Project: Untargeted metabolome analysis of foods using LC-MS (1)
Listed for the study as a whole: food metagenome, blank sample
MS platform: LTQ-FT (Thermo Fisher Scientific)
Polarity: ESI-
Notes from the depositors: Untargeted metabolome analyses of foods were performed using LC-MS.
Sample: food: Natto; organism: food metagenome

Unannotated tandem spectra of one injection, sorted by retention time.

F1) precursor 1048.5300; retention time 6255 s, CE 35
[1030.636,999]
[706.547,201]
[1012.711,125]
[339.259,53]
[452.347,46]
[665.580,32]
[776.569,31]

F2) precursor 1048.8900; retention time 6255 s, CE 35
[1030.653,999]
[706.577,197]
[1012.634,148]
[452.419,48]
[1031.708,42]
[339.339,41]
[873.632,33]
[776.608,30]

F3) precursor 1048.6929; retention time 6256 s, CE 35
[1030.627,999]
[706.635,191]
[1012.639,138]
[452.411,52]
[339.211,43]
[776.616,32]

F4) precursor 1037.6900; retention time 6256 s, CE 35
[1018.615,999]
[1019.649,600]
[694.582,100]
[1000.650,97]
[1001.723,84]
[693.627,78]
[695.577,43]
[692.726,31]

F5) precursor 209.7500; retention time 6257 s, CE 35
[166.992,999]

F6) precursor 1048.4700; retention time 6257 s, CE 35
[1030.639,999]
[706.552,199]
[1012.694,144]
[452.340,60]
[339.234,43]
[794.593,34]
[776.525,30]

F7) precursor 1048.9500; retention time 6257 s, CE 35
[1030.662,999]
[706.552,203]
[1031.727,121]
[1012.633,113]
[452.459,58]
[339.246,42]

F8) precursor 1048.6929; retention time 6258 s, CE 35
[1030.645,999]
[706.596,200]
[1012.729,128]
[452.398,47]
[339.220,45]
[776.608,34]

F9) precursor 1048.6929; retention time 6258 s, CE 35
[1030.653,999]
[1031.638,613]
[706.626,191]
[1012.684,122]
[1013.720,84]
[707.592,69]
[339.345,50]
[452.372,47]

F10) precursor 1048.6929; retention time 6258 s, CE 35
[1031.670,999]
[1032.628,606]
[707.625,150]
[1013.632,139]
[1014.746,69]
[708.610,68]
[706.584,67]
[339.330,37]
[452.412,32]

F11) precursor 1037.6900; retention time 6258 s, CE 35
[1019.803,999]
[1018.825,380]
[694.613,126]
[1001.650,121]
[1018.101,70]
[693.586,68]
[695.622,60]
[1000.759,51]

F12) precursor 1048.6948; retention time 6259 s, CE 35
[1030.680,999]
[1031.704,938]
[706.589,219]
[1013.708,127]
[707.597,124]
[1012.642,111]
[452.393,67]
[339.328,54]

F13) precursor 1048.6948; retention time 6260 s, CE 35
[1031.699,999]
[1032.600,619]
[707.622,178]
[1013.682,104]
[1014.741,87]
[706.564,63]
[708.625,60]
[339.290,35]

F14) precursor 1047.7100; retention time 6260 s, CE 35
[481.380,999]

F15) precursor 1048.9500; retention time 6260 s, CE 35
[1030.653,999]
[706.643,190]
[1012.605,136]
[1031.744,126]
[452.271,58]
[339.282,45]

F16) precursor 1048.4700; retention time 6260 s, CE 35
[1030.611,999]
[706.571,181]
[1012.599,132]
[452.357,59]
[339.301,47]
[776.559,43]
[794.554,30]

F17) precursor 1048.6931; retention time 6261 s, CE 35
[1031.674,999]
[1030.678,899]
[706.531,169]
[1013.685,134]
[707.699,133]
[1012.661,98]
[452.325,68]
[339.297,56]
[665.476,37]
[776.582,33]

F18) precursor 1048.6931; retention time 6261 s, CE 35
[1031.686,999]
[1032.610,457]
[707.595,142]
[1013.662,111]
[1014.649,67]
[706.601,61]
[708.602,52]
[339.307,36]

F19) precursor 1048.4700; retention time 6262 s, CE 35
[1030.657,999]
[706.536,208]
[1012.605,136]
[452.327,55]
[339.373,45]
[776.566,41]

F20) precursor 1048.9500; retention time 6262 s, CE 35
[1030.607,999]
[706.581,187]
[1012.618,119]
[1031.693,73]
[339.316,47]
[452.415,47]

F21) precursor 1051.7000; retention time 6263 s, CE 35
[1032.630,999]
[1033.668,348]
[1014.653,111]
[708.625,101]
[707.630,66]
[1015.722,55]
[709.641,31]

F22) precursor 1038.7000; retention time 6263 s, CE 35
[1020.728,999]
[1019.654,652]
[1018.857,125]
[1002.753,119]
[695.549,110]
[694.655,75]
[693.686,70]
[1001.664,65]
[696.614,56]
[796.604,38]

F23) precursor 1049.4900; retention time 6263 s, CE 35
[1030.657,999]
[1031.614,572]
[706.549,226]
[1012.694,182]
[707.546,73]
[452.328,67]
[1013.745,58]
[339.340,54]
[776.593,36]
[794.637,34]
[665.471,30]

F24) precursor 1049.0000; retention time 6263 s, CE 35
[1030.677,999]
[706.565,202]
[1031.744,190]
[1012.663,152]
[452.359,64]
[339.345,57]
[794.533,34]
[776.495,31]

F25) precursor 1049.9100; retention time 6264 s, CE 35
[1031.619,999]
[1013.695,149]
[707.602,111]
[706.704,73]

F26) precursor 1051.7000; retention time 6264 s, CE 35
[1032.675,999]
[1033.651,393]
[708.663,115]
[1014.693,111]
[707.631,75]
[1015.713,60]
[709.651,34]

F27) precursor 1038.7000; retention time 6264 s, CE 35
[1019.745,999]
[694.367,99]
[1001.912,98]

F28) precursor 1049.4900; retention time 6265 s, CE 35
[1030.614,999]
[1031.656,527]
[706.570,196]
[1012.636,143]
[707.608,86]
[1013.660,68]
[452.414,59]
[339.290,58]
[776.471,40]
[665.508,30]

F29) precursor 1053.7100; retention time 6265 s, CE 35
[1034.618,999]
[1035.779,542]
[1016.653,117]
[1017.682,82]
[710.580,81]
[709.616,66]
[708.695,46]
[1032.557,42]
[707.718,35]
[340.372,34]

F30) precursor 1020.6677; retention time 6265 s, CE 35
[1004.740,999]
[1003.859,157]
[694.622,100]
[986.542,99]
[693.560,63]
[861.745,39]
[860.575,32]

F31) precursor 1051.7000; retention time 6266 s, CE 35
[1032.686,999]
[1033.655,942]
[708.621,130]
[1015.696,130]
[707.625,117]
[1014.662,107]
[1032.067,95]
[709.709,52]
[452.510,37]
[454.527,32]
[339.233,31]

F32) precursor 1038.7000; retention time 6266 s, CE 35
[1019.630,999]
[1020.748,447]
[694.722,89]
[1001.586,80]
[695.555,60]
[1002.608,58]
[693.994,52]
[1017.691,34]
[455.318,31]

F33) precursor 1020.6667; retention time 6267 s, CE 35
[1004.726,999]
[1003.643,943]
[693.619,229]
[986.687,114]
[985.628,102]
[694.667,74]
[692.590,71]
[679.595,45]
[781.580,30]

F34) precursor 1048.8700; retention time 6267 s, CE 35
[1030.641,999]
[706.547,217]
[1012.652,151]
[452.356,45]
[339.332,42]
[776.597,31]

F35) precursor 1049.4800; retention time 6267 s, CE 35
[1030.649,999]
[1031.756,541]
[706.561,202]
[1012.619,138]
[1013.734,74]
[707.658,72]
[452.389,59]
[339.337,51]
[776.488,33]
[665.526,31]

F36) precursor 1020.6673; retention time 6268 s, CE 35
[1002.592,999]
[692.652,144]
[984.658,100]
[678.647,37]
[762.612,35]

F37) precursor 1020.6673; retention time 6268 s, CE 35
[1003.679,999]
[1002.651,905]
[692.568,336]
[693.702,235]
[452.402,160]
[985.716,109]
[679.894,87]
[339.412,72]
[984.572,71]
[860.783,52]
[451.142,52]
[780.619,39]
[438.391,37]
[976.372,32]
[432.423,31]
[678.486,30]

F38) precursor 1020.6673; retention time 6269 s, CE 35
[1003.640,999]
[1004.651,929]
[693.615,175]
[986.707,114]
[985.521,110]
[694.520,93]
[692.650,73]
[452.435,42]
[679.665,33]

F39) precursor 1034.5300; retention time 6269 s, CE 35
[1016.607,999]
[692.556,180]
[998.602,152]
[452.339,53]
[339.321,47]
[794.543,32]

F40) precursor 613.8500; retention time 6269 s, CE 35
[569.592,999]
[377.457,665]

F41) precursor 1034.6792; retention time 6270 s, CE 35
[1016.639,999]
[692.559,211]
[998.646,136]
[452.415,56]
[339.345,48]
[794.521,31]

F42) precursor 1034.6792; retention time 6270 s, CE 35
[1017.651,999]
[1018.656,665]
[693.631,148]
[999.638,122]
[1000.625,97]
[692.680,72]
[694.610,71]
[339.253,41]
[453.473,36]
[452.380,36]
[777.507,34]

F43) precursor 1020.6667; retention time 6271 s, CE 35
[1002.679,999]
[692.550,156]
[984.700,106]
[452.431,63]
[678.512,58]
[339.279,33]

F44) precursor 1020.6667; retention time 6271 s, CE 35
[1003.637,999]
[1002.641,297]
[693.666,110]
[692.515,95]
[985.665,81]
[984.766,50]
[678.567,36]
[452.356,36]
[679.491,35]

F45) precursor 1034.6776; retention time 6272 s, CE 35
[1016.633,999]
[692.575,183]
[998.736,141]
[452.398,63]
[339.236,39]

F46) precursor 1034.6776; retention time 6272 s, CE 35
[1016.640,999]
[1017.658,768]
[692.622,194]
[998.681,109]
[999.754,101]
[693.661,87]
[452.372,64]
[339.294,52]
[776.646,31]
[665.481,30]

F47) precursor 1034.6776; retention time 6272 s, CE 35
[1017.614,999]
[1018.652,830]
[693.569,175]
[999.665,123]
[1000.699,116]
[694.555,78]
[692.584,65]
[453.373,45]
[339.326,39]
[452.437,38]

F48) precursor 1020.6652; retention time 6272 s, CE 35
[1002.581,999]
[692.633,178]
[984.600,102]
[678.533,84]
[452.464,41]
[339.216,31]

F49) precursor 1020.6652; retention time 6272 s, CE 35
[1003.661,999]
[1002.650,279]
[693.608,155]
[985.694,117]
[692.562,82]
[679.603,63]
[678.611,37]
[984.741,32]
[339.348,32]

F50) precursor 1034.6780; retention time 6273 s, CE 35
[1016.670,999]
[1017.640,747]
[692.587,200]
[998.651,123]
[999.698,101]
[693.670,92]
[452.364,76]
[339.269,53]
[665.522,43]
[776.612,39]
[794.488,35]

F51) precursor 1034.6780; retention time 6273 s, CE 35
[1017.571,999]
[1018.675,408]
[693.617,131]
[999.627,128]
[1000.726,69]
[692.618,61]
[694.659,37]

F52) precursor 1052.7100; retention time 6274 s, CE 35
[1033.592,999]
[1034.650,962]
[1016.645,157]
[708.590,107]
[709.579,85]
[1015.663,63]
[710.608,53]
[707.605,48]
[453.449,36]

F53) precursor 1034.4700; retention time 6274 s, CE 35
[1016.624,999]
[692.607,198]
[998.635,156]
[339.285,56]
[452.347,55]
[794.541,39]
[776.530,30]

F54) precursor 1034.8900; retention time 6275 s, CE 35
[1016.613,999]
[692.578,181]
[998.621,130]
[1017.613,62]
[452.438,46]
[339.310,45]
[776.426,34]

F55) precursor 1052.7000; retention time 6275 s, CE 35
[1034.681,999]
[1033.738,393]
[1016.617,117]
[709.660,89]
[708.711,81]
[710.525,56]
[707.702,53]
[1015.843,46]
[1032.176,31]

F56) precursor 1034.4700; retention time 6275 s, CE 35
[1016.720,999]
[692.612,186]
[998.604,145]
[452.366,51]
[339.243,44]
[665.611,34]
[776.569,32]

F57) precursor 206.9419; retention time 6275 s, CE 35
[126.712,999]
[191.015,191]
[165.154,187]

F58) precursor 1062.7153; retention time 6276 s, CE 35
[1044.613,999]
[720.666,146]
[1026.595,130]
[706.569,60]
[480.492,40]
[804.626,35]
[367.243,33]

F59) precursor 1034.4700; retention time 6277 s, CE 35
[1016.614,999]
[692.649,199]
[998.745,154]
[452.390,55]
[339.252,48]
[794.568,35]
[776.510,31]
[859.630,30]

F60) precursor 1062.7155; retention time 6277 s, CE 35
[1044.635,999]
[1026.731,141]
[720.637,132]
[706.623,71]
[804.486,39]
[367.282,35]
[480.321,30]

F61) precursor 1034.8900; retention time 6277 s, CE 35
[1016.614,999]
[692.675,196]
[998.631,141]
[1017.598,77]
[452.423,51]
[339.349,45]
[665.413,36]

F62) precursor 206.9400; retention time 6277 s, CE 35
[135.176,999]
[163.063,511]
[165.111,416]
[188.991,265]

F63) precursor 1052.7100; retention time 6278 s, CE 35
[1033.649,999]
[1034.664,545]
[1015.673,103]
[708.617,94]
[709.634,83]
[1016.762,59]
[707.570,59]

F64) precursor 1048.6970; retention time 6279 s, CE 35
[1030.644,999]
[706.544,183]
[1012.724,131]
[452.410,39]
[339.251,33]

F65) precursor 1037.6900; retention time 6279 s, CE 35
[1018.740,999]
[1019.629,965]
[694.628,167]
[1000.578,135]
[1001.688,130]
[1018.139,121]
[693.628,112]
[695.689,66]
[453.414,42]
[339.350,36]
[692.588,35]
[340.283,34]
[861.553,32]

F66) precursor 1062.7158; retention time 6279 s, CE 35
[1044.658,999]
[1026.697,153]
[693.511,80]
[720.567,76]
[706.536,50]
[804.603,39]
[367.207,32]
[353.406,31]
[466.303,30]

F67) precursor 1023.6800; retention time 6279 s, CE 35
[1005.763,999]
[1004.755,335]
[987.673,99]
[681.289,80]
[695.510,75]
[693.615,72]
[679.587,43]
[783.679,35]
[692.474,33]

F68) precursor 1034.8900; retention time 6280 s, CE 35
[1016.622,999]
[692.587,167]
[998.612,131]
[1017.652,54]
[452.287,50]
[339.249,44]

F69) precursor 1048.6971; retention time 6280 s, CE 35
[1030.648,999]
[706.578,214]
[1012.736,141]
[776.535,40]
[339.238,38]
[452.389,37]

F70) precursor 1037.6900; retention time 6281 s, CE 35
[1019.656,999]
[1018.708,787]
[694.646,147]
[1001.750,132]
[1000.615,102]
[693.647,86]
[695.593,74]
[1018.029,68]
[453.366,33]
[339.286,31]

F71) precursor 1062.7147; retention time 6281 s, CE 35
[1044.702,999]
[1045.691,762]
[1027.777,133]
[706.586,129]
[1026.655,101]
[720.625,67]
[707.683,64]
[721.585,48]
[804.516,41]
[822.457,35]
[693.527,31]
[367.327,31]

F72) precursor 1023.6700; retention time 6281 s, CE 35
[1005.642,999]
[1004.639,562]
[987.570,169]
[695.729,117]
[680.268,57]
[986.756,52]
[452.227,42]
[694.670,40]
[453.378,36]
[678.737,32]
[985.959,32]
[693.868,31]

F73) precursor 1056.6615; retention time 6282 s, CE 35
[1038.520,999]
[816.564,361]
[714.615,217]
[829.498,175]
[692.571,155]
[732.469,94]
[452.432,88]
[534.451,66]
[696.589,63]
[798.491,49]
[881.632,42]
[858.566,39]

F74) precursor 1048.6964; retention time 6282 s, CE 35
[1030.616,999]
[706.635,202]
[1012.701,132]
[452.451,47]
[339.232,37]
[776.586,30]
